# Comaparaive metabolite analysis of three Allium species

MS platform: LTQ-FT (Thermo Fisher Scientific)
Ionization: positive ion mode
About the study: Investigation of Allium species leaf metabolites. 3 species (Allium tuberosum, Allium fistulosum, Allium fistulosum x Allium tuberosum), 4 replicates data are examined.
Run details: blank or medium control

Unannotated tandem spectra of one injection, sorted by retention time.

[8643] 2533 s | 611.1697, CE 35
195.134 ... 126
196.147 ... 55
236.160 ... 59
237.198 ... 33
349.214 ... 30
365.286 ... 62
366.300 ... 123
367.162 ... 31
368.195 ... 42
369.128 ... 81
397.221 ... 368
398.233 ... 1000
399.253 ... 162
436.311 ... 68
437.240 ... 111
448.293 ... 399
449.242 ... 867
450.213 ... 156
578.269 ... 301
579.356 ... 80
592.398 ... 31
593.358 ... 37

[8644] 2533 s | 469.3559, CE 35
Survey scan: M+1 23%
215.987 ... 27
327.013 ... 36
333.237 ... 30
354.994 ... 179
357.156 ... 27
362.892 ... 27
379.093 ... 42
380.168 ... 38
421.207 ... 30
423.078 ... 26
424.233 ... 39
424.917 ... 193
425.908 ... 122
428.079 ... 190
433.101 ... 46
437.049 ... 88
438.199 ... 29
441.266 ... 28
451.115 ... 214
452.941 ... 1000
453.962 ... 420
455.009 ... 34

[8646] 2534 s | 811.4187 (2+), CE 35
308.276 ... 31
666.041 ... 133
680.101 ... 424
681.032 ... 100
722.655 ... 138
727.964 ... 45
736.599 ... 1000
737.598 ... 203
788.133 ... 157
789.067 ... 50
792.828 ... 33
793.535 ... 97
801.621 ... 70
994.485 ... 37
995.597 ... 30
1065.479 ... 68
1066.533 ... 41
1164.549 ... 144
1165.570 ... 96
1166.636 ... 38
1221.528 ... 66
1222.531 ... 53

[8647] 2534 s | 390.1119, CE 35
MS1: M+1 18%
137.023 ... 340
200.231 ... 123
271.916 ... 124
279.048 ... 141
308.049 ... 1000
318.299 ... 97
321.965 ... 98
330.702 ... 169
334.663 ... 145
343.971 ... 140
344.675 ... 165
348.111 ... 108
349.158 ... 128
354.340 ... 144
359.307 ... 100
362.350 ... 180
371.259 ... 423
372.166 ... 505
373.169 ... 234
374.793 ... 375
375.893 ... 352
380.774 ... 257

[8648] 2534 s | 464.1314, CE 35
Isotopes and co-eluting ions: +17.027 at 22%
191.932 ... 64
192.939 ... 251
194.069 ... 418
195.118 ... 952
196.167 ... 107
207.148 ... 64
208.141 ... 473
209.041 ... 1000
210.024 ... 280
211.071 ... 222
226.974 ... 139
323.236 ... 51
404.495 ... 69
408.947 ... 68
418.138 ... 56
428.004 ... 55
445.352 ... 247
446.489 ... 393
448.526 ... 74
449.272 ... 105
449.949 ... 67
454.653 ... 124

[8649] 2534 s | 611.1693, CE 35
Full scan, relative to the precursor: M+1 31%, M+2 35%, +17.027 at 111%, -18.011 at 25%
195.192 ... 154
196.217 ... 60
236.204 ... 54
237.190 ... 32
365.162 ... 46
366.202 ... 102
367.275 ... 38
368.264 ... 65
369.256 ... 94
381.381 ... 32
397.220 ... 413
398.248 ... 1000
399.366 ... 164
436.134 ... 61
437.223 ... 164
448.175 ... 398
449.217 ... 995
450.291 ... 150
578.241 ... 333
579.293 ... 70
592.348 ... 45
593.323 ... 37

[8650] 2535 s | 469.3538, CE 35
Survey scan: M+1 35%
195.145 ... 37
216.019 ... 52
284.158 ... 30
311.240 ... 44
347.109 ... 28
355.185 ... 113
362.316 ... 27
363.130 ... 27
368.400 ... 54
387.677 ... 95
395.376 ... 56
423.148 ... 34
424.846 ... 365
425.964 ... 158
427.517 ... 106
428.257 ... 80
437.946 ... 65
451.112 ... 147
452.969 ... 1000
454.023 ... 403
454.996 ... 38
460.277 ... 30

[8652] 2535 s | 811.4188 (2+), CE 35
666.076 ... 181
680.067 ... 693
681.000 ... 164
722.614 ... 208
723.497 ... 47
727.809 ... 65
736.365 ... 1000
737.047 ... 831
737.899 ... 58
788.046 ... 282
788.990 ... 81
793.209 ... 115
794.021 ... 53
801.675 ... 123
994.424 ... 68
1065.513 ... 123
1066.446 ... 77
1164.544 ... 280
1165.568 ... 180
1166.587 ... 61
1221.557 ... 99
1222.564 ... 72

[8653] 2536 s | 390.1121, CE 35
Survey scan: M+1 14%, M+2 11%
137.101 ... 161
163.972 ... 273
165.172 ... 251
250.942 ... 126
266.106 ... 139
308.074 ... 990
318.179 ... 215
322.034 ... 232
333.100 ... 117
334.925 ... 142
343.992 ... 189
352.297 ... 151
354.105 ... 237
361.210 ... 175
362.142 ... 123
363.067 ... 129
371.297 ... 738
372.400 ... 1000
374.274 ... 339
375.279 ... 187
380.806 ... 157
381.953 ... 156

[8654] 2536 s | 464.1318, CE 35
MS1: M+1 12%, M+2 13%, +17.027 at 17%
193.023 ... 407
194.093 ... 287
195.042 ... 900
196.037 ... 116
207.163 ... 72
209.135 ... 1000
210.062 ... 158
211.040 ... 214
212.937 ... 58
226.998 ... 85
236.195 ... 39
249.933 ... 42
281.195 ... 59
415.346 ... 75
417.842 ... 61
422.770 ... 89
428.185 ... 86
436.428 ... 45
443.505 ... 56
445.526 ... 268
446.298 ... 287
449.104 ... 41

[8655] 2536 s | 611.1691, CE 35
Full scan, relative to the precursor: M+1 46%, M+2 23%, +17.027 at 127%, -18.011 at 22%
195.162 ... 128
196.203 ... 61
236.209 ... 80
237.173 ... 49
365.224 ... 50
366.197 ... 139
367.284 ... 31
368.262 ... 68
369.263 ... 78
397.269 ... 481
398.274 ... 1000
399.306 ... 131
435.517 ... 28
436.287 ... 83
437.294 ... 131
448.218 ... 387
449.200 ... 995
450.296 ... 160
578.261 ... 357
579.141 ... 71
592.357 ... 47
593.359 ... 54

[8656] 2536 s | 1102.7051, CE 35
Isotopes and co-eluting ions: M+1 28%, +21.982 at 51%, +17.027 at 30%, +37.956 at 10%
339.136 ... 83
485.216 ... 217
486.236 ... 163
487.258 ... 54
504.310 ... 83
607.170 ... 61
608.305 ... 124
632.591 ... 40
647.297 ... 230
648.251 ... 272
665.307 ... 888
666.242 ... 1000
745.845 ... 73
875.215 ... 36
892.306 ... 53
893.200 ... 108
971.511 ... 62
1043.444 ... 53
1044.417 ... 323
1074.625 ... 40
1083.674 ... 96
1084.576 ... 476

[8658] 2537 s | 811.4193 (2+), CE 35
308.164 ... 44
666.076 ... 173
666.986 ... 44
679.853 ... 377
680.549 ... 359
722.674 ... 187
728.199 ... 52
736.344 ... 779
737.008 ... 1000
738.047 ... 40
788.180 ... 299
789.088 ... 69
793.461 ... 91
794.089 ... 70
801.810 ... 109
994.461 ... 84
1065.514 ... 109
1066.524 ... 53
1164.549 ... 248
1165.598 ... 141
1221.598 ... 92
1222.588 ... 56

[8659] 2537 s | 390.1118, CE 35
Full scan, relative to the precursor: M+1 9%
137.092 ... 271
164.089 ... 451
165.063 ... 261
262.953 ... 150
275.811 ... 139
298.167 ... 208
304.206 ... 189
307.995 ... 1000
334.946 ... 210
343.379 ... 210
346.130 ... 279
346.987 ... 168
349.096 ... 147
354.412 ... 139
363.241 ... 136
371.398 ... 404
372.314 ... 924
372.966 ... 118
375.044 ... 380
375.934 ... 246
380.876 ... 311
382.290 ... 428

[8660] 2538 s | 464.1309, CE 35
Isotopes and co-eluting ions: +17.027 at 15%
167.086 ... 42
193.153 ... 296
194.066 ... 269
195.096 ... 945
196.061 ... 79
206.999 ... 174
207.972 ... 215
208.984 ... 1000
210.101 ... 134
211.088 ... 118
212.969 ... 66
226.878 ... 194
228.092 ... 46
345.398 ... 46
404.892 ... 62
423.087 ... 46
427.354 ... 44
431.241 ... 45
445.530 ... 207
446.323 ... 156
449.757 ... 51
454.480 ... 45

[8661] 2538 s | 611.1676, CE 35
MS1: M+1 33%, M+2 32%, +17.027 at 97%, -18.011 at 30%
195.210 ... 126
196.155 ... 56
236.204 ... 59
237.208 ... 31
337.253 ... 38
365.214 ... 68
366.212 ... 103
368.312 ... 57
369.225 ... 101
397.277 ... 488
398.271 ... 1000
399.366 ... 154
435.475 ... 36
436.247 ... 61
437.204 ... 109
448.208 ... 438
449.204 ... 965
450.277 ... 154
578.211 ... 327
579.246 ... 55
592.311 ... 28
593.260 ... 68

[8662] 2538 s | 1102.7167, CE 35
339.180 ... 62
391.351 ... 40
485.312 ... 190
486.205 ... 193
487.201 ... 48
607.205 ... 63
608.444 ... 107
633.255 ... 42
647.311 ... 245
648.412 ... 216
665.260 ... 955
666.394 ... 1000
745.333 ... 51
891.478 ... 49
892.388 ... 88
893.316 ... 91
989.532 ... 62
1043.596 ... 96
1044.580 ... 274
1074.715 ... 53
1083.520 ... 133
1084.674 ... 399

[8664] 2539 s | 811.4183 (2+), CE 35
665.805 ... 100
666.630 ... 74
680.088 ... 495
680.989 ... 101
722.639 ... 115
723.624 ... 35
727.639 ... 34
736.597 ... 1000
737.515 ... 203
788.150 ... 193
789.078 ... 42
793.305 ... 74
794.114 ... 52
802.112 ... 57
994.404 ... 33
1065.426 ... 71
1066.469 ... 41
1164.525 ... 159
1165.527 ... 114
1166.605 ... 29
1221.572 ... 47
1222.574 ... 49

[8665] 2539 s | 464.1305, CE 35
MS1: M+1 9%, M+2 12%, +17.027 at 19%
193.031 ... 390
194.001 ... 566
195.055 ... 915
196.029 ... 109
207.143 ... 235
208.186 ... 391
209.131 ... 1000
210.006 ... 296
211.118 ... 233
226.980 ... 162
358.160 ... 71
371.836 ... 67
408.087 ... 63
417.310 ... 84
419.772 ... 68
421.008 ... 101
422.754 ... 166
428.522 ... 68
436.233 ... 87
445.441 ... 296
446.317 ... 521
447.172 ... 74

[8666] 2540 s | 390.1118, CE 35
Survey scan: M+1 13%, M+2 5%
137.010 ... 326
164.099 ... 203
165.166 ... 357
169.095 ... 77
178.140 ... 96
288.327 ... 95
291.095 ... 101
307.963 ... 1000
317.243 ... 112
322.119 ... 289
331.819 ... 157
345.964 ... 176
361.716 ... 167
362.999 ... 214
366.979 ... 82
368.093 ... 132
371.886 ... 507
373.362 ... 126
373.967 ... 122
375.013 ... 674
375.999 ... 138
380.872 ... 187

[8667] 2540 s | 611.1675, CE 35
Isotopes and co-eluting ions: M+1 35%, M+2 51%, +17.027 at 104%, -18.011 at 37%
195.040 ... 119
196.165 ... 67
236.135 ... 63
237.213 ... 38
365.269 ... 58
366.264 ... 134
368.150 ... 53
369.154 ... 100
397.265 ... 436
398.249 ... 976
399.229 ... 130
435.204 ... 30
436.288 ... 64
437.237 ... 135
448.204 ... 435
449.253 ... 1000
450.373 ... 170
577.677 ... 42
578.317 ... 266
579.316 ... 56
592.321 ... 38
593.286 ... 33

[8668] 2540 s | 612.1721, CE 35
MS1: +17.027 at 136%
195.165 ... 116
196.103 ... 74
236.142 ... 66
237.278 ... 61
366.197 ... 92
367.208 ... 94
368.242 ... 77
369.230 ... 90
370.259 ... 76
397.241 ... 313
398.217 ... 666
399.254 ... 846
400.386 ... 86
437.145 ... 90
438.105 ... 155
448.170 ... 169
449.146 ... 574
450.190 ... 1000
451.241 ... 111
579.206 ... 386
580.192 ... 65
593.169 ... 58

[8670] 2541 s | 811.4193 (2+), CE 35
666.063 ... 192
680.091 ... 808
681.132 ... 167
722.555 ... 226
723.584 ... 41
728.098 ... 58
736.408 ... 1000
737.101 ... 946
788.116 ... 269
789.067 ... 86
792.743 ... 46
793.581 ... 119
802.025 ... 85
994.453 ... 44
995.374 ... 41
1065.510 ... 118
1066.563 ... 80
1164.563 ... 282
1165.640 ... 147
1166.644 ... 49
1221.497 ... 110
1222.552 ... 78

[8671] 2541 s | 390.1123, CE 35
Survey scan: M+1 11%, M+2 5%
135.006 ... 96
137.095 ... 180
207.196 ... 71
214.020 ... 94
224.260 ... 125
236.018 ... 58
281.732 ... 133
288.215 ... 61
304.372 ... 121
307.988 ... 1000
339.333 ... 73
342.873 ... 69
344.412 ... 161
347.341 ... 82
348.432 ... 143
352.292 ... 71
354.287 ... 87
362.013 ... 86
371.385 ... 536
372.460 ... 631
375.137 ... 183
376.028 ... 221

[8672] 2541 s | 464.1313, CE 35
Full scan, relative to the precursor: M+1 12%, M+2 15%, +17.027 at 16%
191.226 ... 58
191.999 ... 166
193.037 ... 630
194.000 ... 558
195.017 ... 1000
196.054 ... 118
207.121 ... 118
208.168 ... 313
209.077 ... 998
210.100 ... 198
211.080 ... 340
227.257 ... 126
229.137 ... 56
298.122 ... 65
320.174 ... 54
380.685 ... 73
413.714 ... 62
442.666 ... 63
446.408 ... 382
447.100 ... 74
449.045 ... 80
456.016 ... 69

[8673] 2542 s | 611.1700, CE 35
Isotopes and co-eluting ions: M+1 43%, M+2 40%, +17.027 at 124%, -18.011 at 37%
195.037 ... 127
196.148 ... 59
224.159 ... 23
236.150 ... 48
237.176 ... 35
365.297 ... 59
366.228 ... 111
367.212 ... 24
368.249 ... 67
369.263 ... 98
397.241 ... 426
398.265 ... 920
399.323 ... 152
436.237 ... 75
437.209 ... 117
448.248 ... 402
449.247 ... 1000
450.195 ... 157
578.315 ... 314
579.363 ... 46
592.250 ... 35
593.339 ... 50

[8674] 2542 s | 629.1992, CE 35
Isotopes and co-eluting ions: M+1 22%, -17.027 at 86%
207.019 ... 121
222.995 ... 268
224.175 ... 133
268.096 ... 101
355.104 ... 449
356.160 ... 481
371.029 ... 860
372.013 ... 1000
414.793 ... 110
430.055 ... 165
445.276 ... 239
446.166 ... 235
535.232 ... 107
549.647 ... 103
558.605 ... 104
559.533 ... 122
573.859 ... 110
588.493 ... 119
593.522 ... 643
610.391 ... 502
611.358 ... 314
619.684 ... 114

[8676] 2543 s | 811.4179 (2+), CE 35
665.783 ... 78
666.516 ... 101
680.067 ... 477
680.978 ... 91
722.361 ... 73
723.123 ... 72
727.663 ... 37
736.615 ... 1000
737.469 ... 187
788.109 ... 177
788.914 ... 35
793.113 ... 41
794.020 ... 41
801.695 ... 61
994.470 ... 34
1065.494 ... 73
1066.487 ... 39
1164.503 ... 161
1165.568 ... 100
1166.637 ... 32
1221.629 ... 78
1222.616 ... 33

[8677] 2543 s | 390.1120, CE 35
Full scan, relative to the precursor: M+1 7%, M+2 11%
137.062 ... 198
164.169 ... 278
165.105 ... 122
211.205 ... 85
290.193 ... 200
298.165 ... 151
307.995 ... 1000
312.174 ... 127
321.861 ... 91
326.250 ... 126
332.283 ... 219
343.970 ... 216
347.311 ... 139
349.066 ... 161
353.781 ... 109
357.340 ... 117
357.974 ... 117
371.342 ... 632
372.379 ... 818
374.958 ... 314
376.071 ... 241
382.076 ... 264

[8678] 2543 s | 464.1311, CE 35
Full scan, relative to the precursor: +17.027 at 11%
192.222 ... 77
193.093 ... 250
194.058 ... 224
194.978 ... 1000
196.204 ... 185
207.176 ... 116
208.209 ... 286
209.051 ... 751
210.218 ... 108
211.115 ... 183
211.971 ... 58
227.041 ... 171
290.176 ... 48
389.124 ... 33
398.686 ... 37
409.017 ... 54
421.227 ... 43
422.868 ... 35
432.469 ... 43
435.328 ... 33
445.287 ... 164
446.197 ... 194
